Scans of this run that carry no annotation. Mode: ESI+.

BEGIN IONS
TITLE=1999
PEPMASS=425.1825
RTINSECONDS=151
59.0582 100
42.0326 12
160.0404 12
176.0684 12
END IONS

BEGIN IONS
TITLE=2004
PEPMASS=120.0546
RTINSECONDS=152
120.0557 100
45.0334 25
102.0927 25
END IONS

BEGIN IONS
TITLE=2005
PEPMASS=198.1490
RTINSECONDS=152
42.0335 100
69.0674 100
83.0812 100
107.0761 100
134.0638 100
END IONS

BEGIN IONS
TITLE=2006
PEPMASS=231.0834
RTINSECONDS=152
59.0604 100
101.0221 100
124.0813 100
143.0577 100
149.0625 100
END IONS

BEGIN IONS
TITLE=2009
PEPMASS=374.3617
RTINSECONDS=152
374.3586 100
132.0942 29
330.3429 29
88.0724 15
88.0816 15
160.0351 15
END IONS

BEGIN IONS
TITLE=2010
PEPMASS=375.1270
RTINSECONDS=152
40.9636 100
243.0813 100
357.1334 100
40.9681 50
85.0252 50
125.0836 50
133.0326 50
243.0923 50
243.1054 50
357.0909 50
357.1573 50
END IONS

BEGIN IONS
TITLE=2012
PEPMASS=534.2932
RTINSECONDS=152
475.2141 100
104.1088 75
534.2891 75
END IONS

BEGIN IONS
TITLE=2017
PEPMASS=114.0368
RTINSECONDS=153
44.0506 100
87.0219 100
44.0142 50
44.9835 50
55.0196 50
58.9978 50
79.0593 50
87.0298 50
END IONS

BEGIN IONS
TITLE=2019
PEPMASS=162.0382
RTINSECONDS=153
116.0284 100
134.0672 100
89.0272 67
53.0366 33
69.0301 33
80.0520 33
87.0245 33
107.0602 33
114.0360 33
135.0566 33
147.1013 33
162.0413 33
END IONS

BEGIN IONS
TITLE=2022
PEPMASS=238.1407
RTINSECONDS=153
59.0496 100
END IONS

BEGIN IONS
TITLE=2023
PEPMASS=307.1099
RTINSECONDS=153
189.0726 100
87.0245 40
91.0499 40
143.0662 40
289.0889 40
69.0429 20
83.0607 20
114.0345 20
128.0541 20
END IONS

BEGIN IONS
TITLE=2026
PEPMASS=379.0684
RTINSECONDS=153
204.0066 100
238.0251 44
62.9820 15
89.0564 10
177.1030 10
379.0663 10
45.0325 5
45.0438 5
119.9788 5
160.0156 5
238.0598 5
264.0093 5
295.0639 5
295.0857 5
317.0580 5
317.0830 5
END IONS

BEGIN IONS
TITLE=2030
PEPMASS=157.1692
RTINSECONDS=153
130.0720 100
77.0420 40
59.0626 20
111.0515 20
117.0539 20
157.1683 20
END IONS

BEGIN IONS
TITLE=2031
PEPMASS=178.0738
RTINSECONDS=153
91.0512 100
43.0196 50
END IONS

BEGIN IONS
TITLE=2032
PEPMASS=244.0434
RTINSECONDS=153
112.0489 100
130.0752 100
112.0905 67
130.0608 67
73.0255 33
74.0231 33
84.0562 33
109.0673 33
121.0958 33
226.2083 33
END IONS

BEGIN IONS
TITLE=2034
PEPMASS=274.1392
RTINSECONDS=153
110.0690 100
88.0738 6
88.0830 6
112.0489 6
256.2560 6
END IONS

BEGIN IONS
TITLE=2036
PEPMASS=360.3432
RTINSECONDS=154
116.0541 100
199.0534 100
END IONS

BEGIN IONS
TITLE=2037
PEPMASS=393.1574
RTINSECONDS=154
59.0615 100
42.0308 6
END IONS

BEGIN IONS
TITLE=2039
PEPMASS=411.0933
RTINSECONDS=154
204.0026 100
204.0106 50
235.9506 25
311.1283 25
END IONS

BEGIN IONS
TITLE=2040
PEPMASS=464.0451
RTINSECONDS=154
130.1586 100
379.0581 100
204.0006 75
204.0126 50
238.0230 50
343.0181 50
238.0360 25
290.1292 25
429.1084 25
END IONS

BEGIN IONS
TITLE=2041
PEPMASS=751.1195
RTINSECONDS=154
751.1104 100
395.0560 33
576.0671 33
388.3008 11
576.0907 11
END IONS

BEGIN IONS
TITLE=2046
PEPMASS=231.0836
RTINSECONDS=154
149.0762 100
99.0419 50
171.0571 50
END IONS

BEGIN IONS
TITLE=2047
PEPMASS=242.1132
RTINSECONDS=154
110.0689 100
67.0537 50
97.0687 50
109.0951 50
180.1812 50
END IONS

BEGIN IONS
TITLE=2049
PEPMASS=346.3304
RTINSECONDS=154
346.3259 100
132.1071 30
150.1178 22
98.9775 8
114.0854 8
159.0269 8
239.0472 8
302.2983 8
329.0722 8
END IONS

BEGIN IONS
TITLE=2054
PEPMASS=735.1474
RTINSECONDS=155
735.1476 100
379.0633 20
560.0911 20
560.1110 12
379.0879 8
184.0668 4
204.0045 4
385.0014 4
401.0413 4
END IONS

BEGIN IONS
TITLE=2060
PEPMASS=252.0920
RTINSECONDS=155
237.0656 100
237.0807 100
165.0441 67
207.0808 67
59.0496 33
101.0574 33
136.0562 33
174.1086 33
175.1131 33
191.0680 33
207.0909 33
END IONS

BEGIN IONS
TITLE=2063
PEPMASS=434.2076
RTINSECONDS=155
100.1118 100
176.0609 60
176.0721 60
86.0989 40
160.0386 40
434.2115 40
83.0825 20
91.0579 20
99.0573 20
114.0359 20
289.0410 20
392.1063 20
END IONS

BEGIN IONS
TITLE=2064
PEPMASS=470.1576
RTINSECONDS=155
136.0611 100
END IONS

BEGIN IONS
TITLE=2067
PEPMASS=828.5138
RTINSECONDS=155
828.5062 100
811.4812 19
811.4492 18
89.0603 7
133.0797 7
177.1104 7
769.5184 7
87.0389 4
221.1266 4
265.1497 4
309.1830 4
353.2061 4
441.2912 4
485.2994 4
529.3052 4
550.5015 4
767.4188 4
811.5413 4
END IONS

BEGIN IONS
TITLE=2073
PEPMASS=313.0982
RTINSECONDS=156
136.0644 100
71.0812 50
END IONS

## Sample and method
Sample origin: Homo sapiens
MS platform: ABI Sciex 6600 TripleTOF
Strain: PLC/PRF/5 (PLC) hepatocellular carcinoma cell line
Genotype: circLARP2 knockout
Material: Cultured cells
This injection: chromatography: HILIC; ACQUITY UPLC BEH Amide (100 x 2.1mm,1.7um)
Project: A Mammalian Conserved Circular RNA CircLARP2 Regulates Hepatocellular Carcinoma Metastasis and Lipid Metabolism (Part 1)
